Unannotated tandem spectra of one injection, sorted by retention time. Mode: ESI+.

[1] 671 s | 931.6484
157.1031 4
186.1235 3
190.9012 3
244.1663 3
447.2971 2
505.3300 3
563.3752 4
621.4229 4
679.4728 4
737.4933 5
795.5400 3
853.5922 3
929.6451 3
931.6412 100

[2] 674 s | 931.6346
87.0443 6
99.0808 7
117.0900 4
157.1214 4
186.1225 5
389.2520 6
447.2975 5
475.2730 3
591.3748 5
765.4969 4
881.5693 4
928.1313 4
928.6443 5
929.1409 4
931.6318 100

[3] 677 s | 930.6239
115.0766 3
197.1140 3
200.1220 6
473.2687 3
475.2882 5
533.3271 4
591.3746 3
649.4139 6
707.4487 3
928.1397 4
928.6419 5
930.6148 100

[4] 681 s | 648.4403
337.1088 12
380.2518 5
409.2684 7
438.2885 6
447.2978 5
648.4428 100

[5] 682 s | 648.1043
337.1103 4
389.2539 5
438.2849 4
447.2968 3
467.3015 3
467.8138 3
496.3318 3
505.3333 4
648.1081 100

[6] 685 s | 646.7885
87.0428 56
117.0912 35
186.1252 48
337.1015 85
351.2311 39
389.2569 70
409.2687 69
438.2875 100
447.2825 53
467.3167 63
467.8037 41
496.3400 89
505.3278 58
525.3480 74
563.3676 39
621.4180 45
622.4261 42
632.4397 61

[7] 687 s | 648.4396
337.1108 3
351.2203 1
371.2392 2
371.7397 1
380.2440 2
389.2520 3
409.2743 3
438.2871 2
439.2890 2
447.2872 3
452.2859 2
467.3045 2
496.3209 2
505.2801 1
505.3298 2
525.8557 2
563.3841 2
621.4208 2
632.4186 2
648.4409 100

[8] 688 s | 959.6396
87.0445 6
99.0787 3
117.0943 3
200.1220 8
302.2041 3
475.2878 4
531.3187 4
563.3776 4
591.3785 5
622.4247 3
649.4124 6
707.4578 3
708.4694 4
737.4997 3
765.5005 7
823.5233 3
937.1494 3
957.1661 5
957.6690 6
959.6363 100

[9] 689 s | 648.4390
87.0450 2
337.0905 2
380.2470 2
389.2516 2
409.2658 4
417.2415 2
438.2874 2
438.7930 2
447.2897 3
475.2867 2
505.3366 3
510.3334 2
525.3474 1
563.3766 3
621.4163 2
632.0826 2
648.4429 100

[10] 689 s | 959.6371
87.0427 5
200.1218 6
417.2449 5
475.2831 4
505.3339 4
533.3243 5
621.4144 4
649.4194 6
707.4564 5
765.4964 9
881.5737 5
957.1480 7
957.6714 6
959.6360 100

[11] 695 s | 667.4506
87.0451 6
158.9631 7
667.4522 100

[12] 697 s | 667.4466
186.1246 5
311.2968 4
389.2456 4
409.2650 5
632.4323 4
651.7712 4
664.5803 5
667.4457 100

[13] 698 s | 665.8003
87.0464 47
117.0920 64
158.9645 64
380.7475 66
409.2654 92
438.7955 56
447.2961 100
510.5548 52
651.7731 64
663.5999 75

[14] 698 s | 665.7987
117.0889 53
136.0649 48
158.9618 59
186.1281 53
226.9526 40
351.2265 47
409.2604 57
438.2827 86
447.2898 49
467.3062 56
467.8170 39
475.2861 55
496.3488 38
496.8363 45
505.3476 38
612.4209 40
621.4125 51
649.4156 45
651.4333 87
651.7669 100
652.1100 66

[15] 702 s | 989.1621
117.0898 8
157.1209 9
475.2958 7
765.4893 9
986.1843 6
986.6783 8
989.1576 100

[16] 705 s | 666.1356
132.9863 56
157.1029 81
158.9648 58
175.1354 57
311.3021 63
342.2223 52
380.7403 65
389.2491 100
409.2704 67
438.2861 87
467.3058 96
495.2775 60
496.2617 57
496.3199 65
525.3477 79
563.3776 74
663.4532 59
664.4639 75

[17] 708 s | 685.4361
553.3405 1
685.4362 100

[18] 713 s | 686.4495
394.2480 5
417.2488 3
423.2534 3
452.2812 4
452.7897 2
467.8045 3
475.2934 3
533.3303 5
539.8500 3
568.3667 3
597.4037 2
649.4089 3
670.7913 5
671.1217 3
671.4574 4
683.4534 3
686.4482 100

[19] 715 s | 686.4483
337.1014 3
394.2437 3
409.2624 4
417.2466 4
423.2580 4
423.7558 3
452.2886 5
475.2950 3
481.3112 4
481.8073 3
496.3297 3
533.3258 5
554.3677 3
591.3647 5
649.4162 3
670.7956 4
671.1263 7
671.4470 3
679.4675 3
683.4368 3
686.4499 100

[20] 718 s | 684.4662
87.0418 48
186.1269 51
371.2424 81
380.2470 100
380.7466 52
389.2500 63
394.2513 47
438.2990 68
438.7782 51
447.2911 91
467.3118 78
481.3004 64
496.3253 68
505.3362 81
559.5200 56
591.3888 51
670.7714 54
679.4605 93

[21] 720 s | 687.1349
157.1244 2
313.1956 2
380.2485 4
389.2562 2
409.2602 2
438.2885 2
438.7952 2
447.2948 3
467.8205 2
496.3229 2
525.3314 2
539.3458 2
621.4177 2
670.7779 3
671.0993 2
679.4709 2
685.4384 15
685.5394 2
687.1362 100

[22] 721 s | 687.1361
117.0922 2
190.9014 2
216.9251 2
313.1968 2
351.2260 3
389.2482 3
438.2895 3
438.7890 3
447.2946 3
467.3077 4
467.8051 2
496.3285 3
505.3310 2
506.3387 2
525.3554 2
679.4554 2
685.3646 2
685.4351 11
687.1358 100

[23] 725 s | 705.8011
226.9509 6
394.2470 6
475.2858 6
481.3104 6
577.5209 7
591.3783 8
686.7983 10
687.1287 8
690.4597 7
705.8003 100

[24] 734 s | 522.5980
254.2853 9
282.3181 9
381.3351 5
522.6005 100

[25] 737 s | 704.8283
233.1826 44
331.2193 59
394.2419 39
409.2729 50
438.7894 47
467.3068 100
525.3517 54
577.5157 49

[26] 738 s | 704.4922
438.2853 60
447.2974 49
467.3109 100
496.3345 64

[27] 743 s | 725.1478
148.9975 52
417.2442 6
423.2612 8
575.5057 8
577.5159 9
578.5280 6
597.4863 16
599.4996 11
600.5124 7
685.4360 9
686.4406 6
706.1439 6
706.4879 7
707.4709 5
722.4675 5
723.4897 14
725.1472 100

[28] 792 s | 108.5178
57.9367 47
88.0054 34
97.0107 100
99.9462 33
101.9477 69
102.9565 35
106.0151 49

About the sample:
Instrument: maXis
Run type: blank
Method: C18 RP-UHPLC positive maXis
Study: GFOP - Food - Plate16 fruit/veg
Accession: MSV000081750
